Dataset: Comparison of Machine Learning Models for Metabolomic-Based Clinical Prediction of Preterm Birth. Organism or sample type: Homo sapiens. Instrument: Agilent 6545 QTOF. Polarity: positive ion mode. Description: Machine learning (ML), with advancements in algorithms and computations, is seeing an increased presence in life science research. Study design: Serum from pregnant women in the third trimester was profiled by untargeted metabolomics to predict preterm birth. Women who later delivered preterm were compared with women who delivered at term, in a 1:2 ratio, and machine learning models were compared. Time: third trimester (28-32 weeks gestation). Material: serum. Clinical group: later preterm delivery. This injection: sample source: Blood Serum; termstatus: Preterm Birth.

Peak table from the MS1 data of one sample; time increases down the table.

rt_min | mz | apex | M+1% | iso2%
3.77 | 330.178 | 1.0e3 | - | -
3.77 | 140.107 | 8.5e2 | - | -
3.77 | 122.050 | 6.4e2 | - | -
3.77 | 159.112 | 5.6e2 | - | -
3.77 | 352.221 | 3.8e2 | - | -
3.78 | 319.135 | 1.0e3 | - | -
3.78 | 239.138 | 5.3e2 | - | -
3.79 | 160.957 | 3.9e2 | - | -
3.79 | 446.225 | 3.9e2 | - | -
3.79 | 190.084 | 1.9e3 | - | -
3.79 | 185.079 | 1.4e3 | - | -
3.79 | 133.538 | 6.6e2 | - | -
3.79 | 237.109 | 5.6e2 | - | -
3.79 | 257.099 | 4.1e2 | - | -
3.80 | 388.183 | 7.8e2 | - | -
3.80 | 943.988 | 7.0e2 | - | -
3.80 | 205.106 | 4.7e2 | - | -
3.80 | 267.119 | 3.7e2 | - | -
3.80 | 236.089 | 3.6e2 | - | -
3.81 | 545.293 | 1.7e3 | 31 | -
3.81 | 125.107 | 7.5e2 | - | -
3.81 | 168.100 | 6.8e2 | - | -
3.81 | 195.062 | 6.8e2 | - | -
3.81 | 205.084 | 4.1e2 | - | -
3.81 | 410.227 | 3.3e2 | - | -
3.81 | 171.113 | 1.6e3 | - | -
3.81 | 144.102 | 8.1e2 | - | -
3.81 | 193.084 | 5.5e2 | - | -
3.81 | 432.209 | 5.2e2 | - | -
3.81 | 344.156 | 4.4e2 | - | -
3.81 | 501.267 | 3.7e2 | - | -
3.82 | 221.078 | 1.9e3 | - | -
3.82 | 174.057 | 6.1e2 | - | -
3.83 | 229.104 | 1.7e3 | - | -
3.83 | 158.154 | 8.8e2 | - | -
3.83 | 197.127 | 4.1e2 | - | -
3.83 | 88.509 | 4.0e2 | - | -
3.83 | 177.052 | 3.7e2 | - | -
3.83 | 197.078 | 1.4e3 | - | -
3.83 | 102.092 | 1.3e3 | - | -
3.83 | 484.259 | 3.3e2 | - | -
3.84 | 295.128 | 6.2e2 | - | -
3.84 | 169.133 | 5.8e2 | - | -
3.84 | 160.052 | 5.0e2 | - | -
3.84 | 243.120 | 1.4e3 | - | -
3.84 | 240.121 | 6.1e2 | - | -
3.85 | 246.169 | 1.5e3 | - | -
3.85 | 247.143 | 1.3e3 | - | -
3.85 | 483.255 | 1.1e3 | - | -
3.85 | 269.127 | 6.9e2 | - | -
3.85 | 182.034 | 6.3e2 | - | -
3.85 | 291.131 | 5.6e2 | - | -
3.85 | 188.070 | 5.0e2 | - | -
3.85 | 281.133 | 4.4e2 | - | -
3.85 | 115.036 | 4.1e2 | - | -
3.85 | 272.123 | 4.0e2 | - | -
3.85 | 505.301 | 1.2e3 | - | -
3.85 | 361.172 | 6.1e2 | - | -
3.86 | 91.007 | 4.5e2 | - | -
3.87 | 295.078 | 4.0e2 | - | -
3.87 | 294.132 | 3.9e2 | - | -
3.87 | 168.019 | 3.6e2 | - | -
3.87 | 171.100 | 3.4e2 | - | -
3.88 | 123.116 | 3.5e2 | - | -
3.88 | 299.146 | 3.5e2 | - | -
3.89 | 506.303 | 3.6e2 | - | -
3.89 | 224.163 | 5.9e2 | - | -
3.89 | 138.091 | 5.6e2 | - | -
3.89 | 250.083 | 5.1e2 | - | -
3.90 | 193.047 | 1.7e3 | - | -
3.90 | 242.175 | 1.7e3 | - | -
3.90 | 307.127 | 4.5e2 | - | -
3.90 | 256.024 | 4.3e2 | - | -
3.90 | 360.188 | 3.2e2 | - | -
3.90 | 194.079 | 3.6e2 | - | -
3.91 | 233.125 | 1.3e3 | - | -
3.91 | 208.094 | 8.3e2 | - | -
3.91 | 330.178 | 7.2e2 | - | -
3.91 | 171.065 | 6.4e2 | - | -
3.91 | 258.205 | 4.4e2 | - | -
3.92 | 144.102 | 1.4e3 | - | -
3.92 | 125.107 | 6.5e2 | - | -
3.92 | 191.029 | 3.5e2 | - | -
3.93 | 214.007 | 2.0e3 | - | -
3.93 | 147.041 | 9.3e2 | - | -
3.93 | 521.295 | 6.9e2 | - | -
3.93 | 280.124 | 4.7e2 | - | -
3.93 | 88.039 | 4.1e2 | - | -
3.93 | 405.217 | 3.9e2 | - | -
3.93 | 213.072 | 3.8e2 | - | -
3.94 | 374.204 | 1.9e3 | 18 | -
3.94 | 125.060 | 1.7e3 | - | -
3.94 | 125.541 | 5.1e2 | - | -
3.94 | 338.192 | 4.6e2 | - | -
3.94 | 146.055 | 3.9e2 | - | -
3.94 | 323.112 | 3.4e2 | - | -
3.94 | 398.204 | 3.4e2 | - | -
3.94 | 289.125 | 1.3e3 | - | -
3.94 | 445.229 | 6.5e2 | 44 | -
3.95 | 142.976 | 1.2e3 | - | -
